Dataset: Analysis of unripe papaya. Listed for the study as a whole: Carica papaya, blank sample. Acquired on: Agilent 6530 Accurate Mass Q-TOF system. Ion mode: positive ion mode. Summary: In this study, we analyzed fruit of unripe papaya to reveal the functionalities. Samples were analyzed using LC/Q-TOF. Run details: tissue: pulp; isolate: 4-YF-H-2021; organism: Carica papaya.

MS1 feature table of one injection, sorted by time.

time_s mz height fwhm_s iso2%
1626 164.077 1.2e3 8 -
1627 249.184 1.8e3 5 -
1627 128.022 1.3e3 12 -
1629 111.009 2.0e3 50 -
1630 641.344 1.6e3 7 -
1631 223.988 1.6e3 2 -
1631 425.130 1.6e3 5 -
1632 555.289 1.6e3 5 -
1632 223.986 1.6e3 2 -
1632 328.009 1.4e3 7 -
1633 258.277 2.9e3 6 -
1633 250.998 2.5e3 8 -
1634 330.006 1.7e3 8 -
1634 252.995 1.3e3 8 -
1638 171.147 1.3e3 17 -
1640 182.965 1.3e3 2 -
1642 209.057 1.4e3 5 -
1642 171.149 1.2e3 3 -
1643 387.178 1.6e3 7 -
1647 230.247 1.2e3 2 -
1648 256.226 1.5e3 3 -
1648 228.191 1.5e3 3 -
1650 252.119 1.2e3 2 -
1653 393.281 1.4e3 5 -
1653 59.051 1.3e3 26 -
1653 171.146 1.3e3 14 -
1653 117.090 1.5e3 37 -
1655 228.193 1.6e3 25 -
1655 84.959 2.6e3 104 -
1655 256.224 1.8e3 13 -
1657 256.225 1.5e3 7 -
1658 318.189 2.7e3 8 -
1658 113.060 1.3e3 7 -
1659 182.965 1.3e3 5 -
1660 387.177 1.3e3 6 -
1661 228.192 1.3e3 8 -
1663 696.409 1.6e3 6 -
1665 230.244 1.3e3 28 -
1666 437.188 1.2e3 4 -
1666 473.261 2.6e3 5 -
